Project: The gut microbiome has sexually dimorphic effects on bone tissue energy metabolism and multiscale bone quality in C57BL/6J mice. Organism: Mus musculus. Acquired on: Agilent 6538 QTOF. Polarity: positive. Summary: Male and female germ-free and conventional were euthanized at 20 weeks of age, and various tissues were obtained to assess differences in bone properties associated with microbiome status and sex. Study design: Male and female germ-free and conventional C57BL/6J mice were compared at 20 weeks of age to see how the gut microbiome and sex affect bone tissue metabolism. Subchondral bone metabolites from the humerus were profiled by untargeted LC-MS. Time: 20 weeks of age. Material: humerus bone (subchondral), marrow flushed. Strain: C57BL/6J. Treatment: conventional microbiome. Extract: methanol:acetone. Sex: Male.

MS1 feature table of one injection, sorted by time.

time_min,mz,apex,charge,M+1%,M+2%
21.01,146.077,1.5e3,-,-,-
21.01,191.938,1.3e3,-,-,-
21.01,105.008,1.2e3,-,-,-
21.03,120.968,4.5e3,-,-,-
21.03,1243.956,2.5e3,-,-,-
21.03,193.991,1.6e3,-,-,-
21.03,133.908,1.6e3,-,-,-
21.03,295.188,9.5e2,-,-,-
21.05,1543.937,1.1e3,-,-,-
21.05,130.155,1.1e3,-,-,-
21.07,214.910,2.5e3,-,-,-
21.07,138.961,1.3e3,-,-,-
21.10,118.907,2.2e3,-,-,-
21.10,126.961,2.0e3,-,-,-
21.10,111.943,1.6e3,-,-,-
21.14,353.263,3.0e3,-,-,-
21.14,160.982,2.1e3,-,-,-
21.14,112.987,1.5e3,-,-,-
21.14,114.088,1.1e3,-,-,-
21.16,381.291,2.1e3,-,-,-
21.16,190.927,1.4e3,-,-,-
21.16,193.972,1.3e3,-,-,-
21.16,150.123,1.0e3,-,-,-
21.19,100.939,3.8e3,-,-,-
21.19,102.951,1.6e3,-,-,-
21.19,294.896,1.5e3,-,-,-
21.19,124.012,1.4e3,-,-,-
21.19,140.981,1.4e3,-,-,-
21.19,177.000,1.2e3,-,-,-
21.19,116.958,1.0e3,-,-,-
21.21,130.978,2.2e3,-,-,-
21.21,132.063,1.7e3,-,-,-
21.23,347.125,8.3e2,-,-,-
21.26,240.953,8.1e2,-,-,-
21.28,113.939,1.4e3,-,-,-
21.30,109.099,1.6e3,-,-,-
21.30,305.239,1.6e3,-,-,-
21.30,286.276,9.1e2,-,-,-
21.32,120.078,1.9e3,-,-,-
21.32,267.113,1.7e3,-,-,-
21.32,269.129,1.2e3,-,-,-
21.32,295.188,1.1e3,-,-,-
21.35,257.242,4.4e3,-,-,-
21.35,285.276,3.0e3,-,-,-
21.35,120.964,2.7e3,-,-,-
21.35,267.261,1.6e3,-,-,-
21.35,291.187,9.2e2,-,-,-
21.35,265.881,8.7e2,-,-,-
21.35,116.973,8.2e2,-,-,-
21.37,425.210,2.0e3,-,-,-
21.37,293.202,1.2e3,-,-,-
21.37,105.068,1.1e3,-,-,-
21.37,323.221,8.0e2,-,-,-
21.37,331.217,7.9e2,-,-,-
21.39,215.119,1.1e3,-,-,-
21.41,100.074,1.7e3,-,-,-
21.41,173.076,1.2e3,-,-,-
21.44,217.103,4.9e3,-,-,-
21.44,301.134,1.7e3,-,-,-
21.44,102.123,1.5e3,-,-,-
21.44,239.234,1.4e3,-,-,-
21.46,285.271,2.7e3,-,-,-
21.46,248.893,1.7e3,-,-,-
21.46,126.957,1.7e3,-,-,-
21.46,297.158,1.3e3,-,-,-
21.48,110.974,1.1e3,-,-,-
21.48,289.119,9.7e2,-,-,-
21.51,138.101,4.3e3,-,-,-
21.51,262.129,1.4e3,-,-,-
21.51,1559.914,9.0e2,-,-,-
21.51,237.140,8.1e2,-,-,-
21.53,305.154,2.0e3,-,-,-
21.55,148.093,1.1e3,-,-,-
21.57,128.069,1.3e3,-,-,-
21.57,148.105,1.2e3,-,-,-
21.57,262.918,1.1e3,-,-,-
21.60,259.108,1.3e3,-,-,-
21.62,128.960,1.4e3,-,-,-
21.62,161.101,1.1e3,-,-,-
21.64,172.089,1.2e3,-,-,-
21.66,137.102,2.5e3,-,-,-
21.66,319.219,7.6e2,-,-,-
21.69,111.940,1.8e3,-,-,-
21.69,441.294,8.8e2,-,-,-
21.71,193.159,1.5e3,-,-,-
21.71,383.201,9.2e2,-,-,-
21.71,239.234,8.7e2,-,-,-
21.73,250.174,1.2e3,-,-,-
21.76,124.963,4.9e3,-,-,-
21.76,126.961,3.3e3,-,-,-
21.76,200.950,1.4e3,-,-,-
21.76,267.113,1.2e3,-,-,-
21.76,122.080,1.0e3,-,-,-
21.78,305.148,2.0e3,-,-,-
21.78,269.129,1.4e3,-,-,-
21.78,128.948,9.9e2,-,-,-
21.85,107.070,8.4e2,-,-,-
21.87,249.899,1.6e3,-,-,-
21.87,345.902,1.2e3,-,-,-
21.87,114.955,1.1e3,-,-,-
21.89,110.056,1.3e3,-,-,-
21.91,116.102,8.6e2,-,-,-
21.94,453.164,9.6e2,-,-,-
21.96,125.068,8.9e2,-,-,-
21.98,217.097,5.6e3,-,-,-
21.98,565.779,1.9e3,-,-,-
21.98,146.077,1.7e3,-,-,-
21.98,353.256,1.6e3,-,-,-
22.00,164.925,6.8e3,-,-,-
22.00,102.127,3.4e3,-,-,-
22.00,334.879,1.7e3,-,-,-
22.00,142.945,1.2e3,-,-,-
22.00,189.134,9.9e2,-,-,-
22.03,362.897,4.8e3,-,-,-
22.03,447.872,3.2e3,-,-,-
22.03,165.922,3.0e3,-,-,-
22.03,337.870,2.4e3,-,-,-
22.03,310.855,2.2e3,-,-,-
22.03,478.807,2.2e3,-,-,-
22.03,395.830,1.9e3,-,-,-
22.03,845.734,1.6e3,-,-,-
22.03,702.804,1.4e3,-,-,-
22.03,215.119,1.3e3,-,-,-
22.03,988.675,9.6e2,-,-,-
22.05,192.941,5.8e3,-,-,-
22.05,420.853,4.5e3,-,-,-
22.05,532.844,2.6e3,-,-,-
22.05,675.778,2.4e3,-,-,-
22.05,563.787,2.4e3,-,-,-
22.05,617.824,2.2e3,-,-,-
22.05,705.573,2.1e3,-,-,-
22.05,507.825,1.9e3,-,-,-
22.05,225.875,1.5e3,-,-,-
22.05,760.755,1.4e3,-,-,-
22.07,590.809,3.3e3,-,-,-
22.07,393.833,2.0e3,-,-,-
22.07,269.860,1.6e3,-,-,-
22.07,114.088,1.6e3,-,-,-
22.10,437.183,1.0e4,-,-,-
22.10,277.917,7.3e3,-,-,-
22.10,335.872,6.4e3,-,-,-
22.10,362.890,6.0e3,-,-,-
22.10,250.900,4.8e3,-,-,-
22.10,505.829,4.5e3,-,-,-
22.10,308.859,2.6e3,-,-,-
22.10,648.760,2.4e3,-,-,-
22.10,439.812,1.9e3,-,-,-
22.10,733.737,1.6e3,-,-,-
22.10,422.846,1.6e3,-,-,-
22.10,650.763,1.5e3,-,-,-
22.12,297.164,1.9e3,-,-,-
22.12,252.893,1.8e3,-,-,-
22.14,147.087,1.2e4,-,-,-
22.14,148.089,3.3e3,-,-,-
22.14,132.071,2.3e3,-,-,-
22.14,153.120,2.3e3,-,-,-
22.16,175.118,3.5e3,-,-,-
22.16,132.099,1.7e3,-,-,-
22.19,102.123,6.9e3,-,-,-
22.19,124.412,3.8e3,-,-,-
22.19,124.435,3.7e3,-,-,-
22.19,169.983,3.4e3,-,-,-
22.19,124.477,2.9e3,-,-,-
22.19,124.567,2.5e3,-,-,-
22.19,124.617,2.2e3,-,-,-
22.19,172.089,1.8e3,-,-,-
22.19,413.891,1.4e3,-,-,-
22.19,124.730,1.3e3,-,-,-
22.19,267.113,1.1e3,-,-,-
22.21,124.423,4.0e3,-,-,-
22.21,133.072,2.6e3,-,-,-
22.21,124.578,2.2e3,-,-,-
22.21,124.664,1.6e3,-,-,-
22.21,124.738,1.2e3,-,-,-
22.23,174.143,4.3e3,-,-,-
22.23,260.925,2.1e3,-,-,-
22.25,136.045,2.7e3,-,-,-
22.25,132.075,2.2e3,-,-,-
22.25,318.884,1.4e3,-,-,-
22.28,217.097,1.0e4,-,-,-
22.30,118.120,8.5e3,-,-,-
22.30,161.101,3.0e3,-,-,-
22.30,289.155,2.4e3,-,-,-
22.30,104.954,2.3e3,-,-,-
22.30,453.157,2.2e3,-,-,-
22.32,124.404,2.8e3,-,-,-
22.35,437.183,1.2e4,-,-,-
22.35,198.125,4.8e3,-,-,-
22.35,215.083,2.0e3,-,-,-
22.35,231.053,1.9e3,-,-,-
22.37,464.892,2.0e3,-,-,-
22.39,289.119,2.9e3,-,-,-
22.41,184.883,7.7e3,-,-,-
22.41,551.624,2.7e3,-,-,-
22.41,332.325,1.7e3,-,-,-
22.44,438.194,2.9e3,-,-,-
22.44,259.108,2.5e3,-,-,-
22.46,438.187,3.0e3,-,-,-
22.46,437.867,3.0e3,-,-,-
22.48,198.125,5.6e3,-,-,-
22.48,206.890,2.0e3,-,-,-
22.50,146.978,3.1e3,-,-,-
22.50,641.833,2.2e3,-,-,-
22.53,550.620,5.5e3,-,-,-
22.53,124.237,2.8e3,-,-,-
22.53,296.289,2.2e3,-,-,-
22.53,666.822,1.7e3,-,-,-
22.53,598.833,1.6e3,-,-,-
22.55,200.950,1.0e4,-,-,-
22.55,175.952,2.6e3,-,-,-
22.57,573.840,2.9e3,-,-,-
22.57,120.078,2.2e3,-,-,-
22.60,368.417,3.3e3,-,-,-
22.60,379.907,3.2e3,-,-,-
22.60,522.586,2.9e3,-,-,-
22.60,215.139,1.7e3,-,-,-
22.60,104.012,1.7e3,-,-,-
22.62,311.923,2.7e3,-,-,-
22.64,285.329,3.5e3,-,-,-
22.64,268.257,2.4e3,-,-,-
22.66,447.901,3.7e3,-,-,-
22.66,787.831,2.7e3,-,-,-
22.66,693.843,2.3e3,-,-,-
22.69,489.882,3.0e3,-,-,-
22.69,845.789,2.1e3,-,-,-
22.69,421.896,2.1e3,-,-,-
22.71,200.945,1.2e4,-,-,-
22.71,515.882,3.6e3,-,-,-
22.71,651.855,2.5e3,-,-,-
22.71,855.818,2.3e3,-,-,-
22.71,923.803,1.9e3,-,-,-
22.73,104.104,1.3e4,-,-,-
22.73,305.148,5.3e3,-,-,-
22.73,530.855,2.4e3,-,-,-
22.73,913.780,2.0e3,-,-,-
22.75,437.190,6.0e3,-,-,-
22.75,702.850,5.5e3,-,-,-
22.75,598.842,3.1e3,-,-,-
22.75,295.147,2.9e3,-,-,-
22.75,349.176,2.4e3,-,-,-
22.78,200.950,1.1e4,-,-,-
22.78,218.915,8.2e3,-,-,-
22.78,336.925,8.0e3,-,-,-
22.78,896.794,2.4e3,-,-,-
22.78,124.202,2.0e3,-,-,-
22.78,682.794,1.9e3,-,-,-
22.80,124.160,3.7e3,-,-,-
22.80,625.854,2.5e3,-,-,-
22.80,298.022,2.4e3,-,-,-
22.80,777.808,1.8e3,-,-,-
22.80,750.783,1.7e3,-,-,-
22.82,472.898,6.3e3,-,-,-
22.84,583.873,2.8e3,-,-,-
22.84,368.417,2.3e3,-,-,-
22.87,352.890,6.4e3,-,-,-
22.87,305.154,5.8e3,-,-,-
22.87,284.907,3.2e3,-,-,-
22.89,116.102,3.0e3,-,-,-
22.91,614.810,1.9e3,-,-,-
22.91,269.985,1.8e3,-,-,-
22.94,104.958,4.0e3,-,-,-
22.94,160.031,2.3e3,-,-,-
22.94,938.767,1.6e3,-,-,-
22.96,702.850,5.8e3,-,-,-
22.96,259.108,2.2e3,-,-,-
22.96,175.118,2.1e3,-,-,-
22.98,136.045,1.7e3,-,-,-
23.00,217.077,2.1e3,-,-,-
23.03,420.875,7.4e3,-,-,-
23.03,777.799,2.1e3,-,-,-
23.03,557.874,1.8e3,-,-,-
23.05,379.913,2.1e3,-,-,-
23.05,709.810,1.9e3,-,-,-
23.07,812.830,2.5e3,-,-,-
23.09,488.867,5.7e3,-,-,-
23.09,349.176,2.5e3,-,-,-
23.14,624.837,5.2e3,-,-,-
23.16,676.854,5.5e3,-,-,-
23.16,231.058,2.3e3,-,-,-
23.16,923.802,2.0e3,-,-,-
23.16,872.820,1.7e3,-,-,-
23.19,336.918,7.1e3,-,-,-
23.19,540.878,6.9e3,-,-,-
23.19,1032.759,2.6e3,-,-,-
23.19,106.955,2.3e3,-,-,-
23.19,530.847,2.1e3,-,-,-
23.19,109.081,2.0e3,-,-,-
23.19,666.822,1.9e3,-,-,-
23.19,818.770,1.8e3,-,-,-
23.21,556.856,5.5e3,-,-,-
23.21,760.812,5.5e3,-,-,-
23.21,870.779,1.9e3,-,-,-
23.21,693.843,1.8e3,-,-,-
23.23,139.104,5.1e3,-,-,-
23.23,964.772,3.2e3,-,-,-
23.23,447.901,2.8e3,-,-,-
23.23,880.818,2.3e3,-,-,-
23.23,694.824,2.3e3,-,-,-
23.23,213.139,2.2e3,-,-,-
23.23,217.077,2.2e3,-,-,-
23.23,1168.734,1.8e3,-,-,-
23.23,991.790,1.5e3,-,-,-
23.28,744.839,4.8e3,-,-,-
23.28,828.802,4.7e3,-,-,-
23.28,227.950,4.2e3,-,-,-
23.28,896.786,3.4e3,-,-,-
23.28,298.022,3.3e3,-,-,-
23.30,608.866,9.0e3,-,-,-
23.30,422.875,3.0e3,-,-,-
23.32,702.859,1.0e4,-,-,-
23.32,692.827,6.0e3,-,-,-
23.32,906.814,5.6e3,-,-,-
23.32,139.121,4.6e3,-,-,-
23.32,558.852,2.5e3,-,-,-
23.32,705.573,2.2e3,-,-,-
23.32,854.817,2.0e3,-,-,-
23.34,974.801,4.1e3,-,-,-
23.34,746.881,2.0e3,-,-,-
23.34,786.826,1.8e3,-,-,-
23.37,770.841,9.6e3,-,-,-
23.37,420.882,8.0e3,-,-,-
23.37,128.140,1.9e3,-,-,-
23.37,948.804,1.8e3,-,-,-
23.37,104.012,1.7e3,-,-,-
23.39,200.950,8.9e3,-,-,-
23.39,162.996,5.2e3,-,-,-
23.39,1110.774,2.9e3,-,-,-
23.39,610.910,2.6e3,-,-,-
23.39,762.809,2.3e3,-,-,-
23.41,855.820,2.2e3,-,-,-
23.41,1178.757,2.0e3,-,-,-
23.41,948.804,1.8e3,-,-,-
23.44,838.824,8.6e3,-,-,-
23.44,802.797,1.9e3,-,-,-
23.46,447.894,2.8e3,-,-,-
23.46,938.770,1.8e3,-,-,-
23.48,1042.789,3.4e3,-,-,-
23.48,830.796,2.2e3,-,-,-
23.50,702.850,1.0e4,-,-,-
23.50,255.054,1.9e3,-,-,-
23.50,814.864,1.8e3,-,-,-
23.53,269.991,2.8e3,-,-,-
23.55,126.973,2.5e3,-,-,-
23.55,284.907,2.1e3,-,-,-
23.55,558.852,2.0e3,-,-,-
23.55,379.907,1.8e3,-,-,-
23.55,174.143,1.6e3,-,-,-
23.57,116.102,3.3e3,-,-,-
23.59,231.053,2.5e3,-,-,-
23.68,923.801,1.8e3,-,-,-
23.68,1246.748,1.4e3,-,-,-
23.71,702.859,8.3e3,-,-,-
23.75,437.190,3.0e3,-,-,-
23.78,422.875,2.1e3,-,-,-
23.78,190.039,1.7e3,-,-,-
23.80,882.853,2.0e3,-,-,-
23.82,437.183,4.0e3,-,-,-
23.82,213.139,2.3e3,-,-,-
23.84,317.116,1.5e3,-,-,-
23.87,268.257,2.5e3,-,-,-
23.89,312.009,2.1e3,-,-,-
23.91,296.289,1.7e3,-,-,-
23.93,406.944,1.9e3,-,-,-
23.98,162.992,5.9e3,-,-,-
23.98,556.848,3.6e3,-,-,-
23.98,453.157,1.9e3,-,-,-
24.00,137.110,1.2e4,-,-,-
24.00,284.907,2.0e3,-,-,-
24.00,291.110,2.0e3,-,-,-
24.00,515.882,1.9e3,-,-,-
24.00,598.833,1.3e3,-,-,-
24.03,106.955,2.2e3,-,-,-
24.03,158.026,1.8e3,-,-,-
24.03,289.155,1.7e3,-,-,-
24.05,336.925,3.4e3,-,-,-
24.05,166.133,3.0e3,-,-,-
24.05,231.058,2.6e3,-,-,-
24.05,188.026,2.2e3,-,-,-
24.05,349.176,2.1e3,-,-,-
24.09,141.134,2.4e3,-,-,-
24.12,169.168,2.3e3,-,-,-
24.12,226.210,1.6e3,-,-,-
24.14,420.882,4.0e3,-,-,-
24.14,139.104,2.7e3,-,-,-
24.14,855.818,1.4e3,-,-,-
24.16,274.058,2.3e3,-,-,-
24.16,746.881,1.3e3,-,-,-
24.18,162.996,5.9e3,-,-,-
24.18,389.243,2.0e3,-,-,-
24.18,268.257,1.9e3,-,-,-
24.18,170.959,1.5e3,-,-,-
24.21,323.039,1.3e3,-,-,-
24.23,431.060,1.5e3,-,-,-
24.25,472.898,2.5e3,-,-,-
24.32,213.144,2.0e3,-,-,-
24.32,288.150,1.8e3,-,-,-
24.34,162.012,2.2e3,-,-,-
24.34,343.216,1.5e3,-,-,-
24.34,331.204,1.5e3,-,-,-
24.37,362.917,1.1e4,-,-,-
